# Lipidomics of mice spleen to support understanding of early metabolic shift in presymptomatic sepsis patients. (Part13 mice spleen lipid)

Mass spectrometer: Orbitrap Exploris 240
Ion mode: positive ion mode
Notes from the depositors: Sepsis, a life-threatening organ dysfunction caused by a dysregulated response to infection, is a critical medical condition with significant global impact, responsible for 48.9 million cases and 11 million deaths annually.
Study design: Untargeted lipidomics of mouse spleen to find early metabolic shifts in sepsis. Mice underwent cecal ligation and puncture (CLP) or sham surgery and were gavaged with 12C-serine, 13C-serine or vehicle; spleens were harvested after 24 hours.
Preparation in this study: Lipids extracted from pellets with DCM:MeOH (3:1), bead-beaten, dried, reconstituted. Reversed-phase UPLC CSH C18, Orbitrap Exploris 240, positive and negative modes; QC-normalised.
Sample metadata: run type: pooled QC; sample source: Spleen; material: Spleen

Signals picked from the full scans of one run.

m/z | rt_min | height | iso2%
830.560 | 6.80 | 7.5e5 | -
641.232 | 6.80 | 2.4e5 | -
520.225 | 6.80 | 1.8e5 | -
764.894 | 6.80 | 1.7e5 | -
790.576 | 6.81 | 6.3e5 | -
764.560 | 6.81 | 2.9e5 | -
864.624 | 6.81 | 2.1e5 | -
890.524 | 6.82 | 4.2e5 | -
807.473 | 6.82 | 2.5e5 | -
958.510 | 6.82 | 2.2e5 | -
940.228 | 6.84 | 3.6e5 | 89
770.570 | 6.85 | 9.7e5 | -
915.196 | 6.85 | 2.8e5 | -
772.528 | 6.86 | 1.8e6 | 19
728.520 | 6.87 | 9.8e5 | -
968.259 | 6.87 | 3.1e5 | 86
862.625 | 6.87 | 1.8e5 | -
744.493 | 6.88 | 1.9e5 | -
910.217 | 6.88 | 1.9e5 | -
288.922 | 6.89 | 1.9e5 | -
760.199 | 6.94 | 2.0e5 | -
812.544 | 6.95 | 4.6e5 | -
680.480 | 6.97 | 3.7e5 | -
737.641 | 6.99 | 2.8e5 | -
854.569 | 7.01 | 4.3e5 | -
790.538 | 7.01 | 3.1e5 | -
760.628 | 7.01 | 2.1e5 | -
986.216 | 7.01 | 2.1e5 | 86
227.448 | 7.02 | 2.2e5 | -
746.512 | 7.02 | 2.0e5 | -
858.526 | 7.03 | 8.5e5 | 23
874.491 | 7.03 | 6.2e5 | 16
896.473 | 7.03 | 2.4e5 | -
736.512 | 7.05 | 3.0e5 | -
880.508 | 7.05 | 2.6e5 | -
686.219 | 7.06 | 2.5e5 | 58
729.590 | 7.07 | 8.7e5 | 14
814.572 | 7.07 | 2.0e5 | -
778.230 | 7.11 | 1.9e5 | -
662.232 | 7.11 | 1.7e5 | -
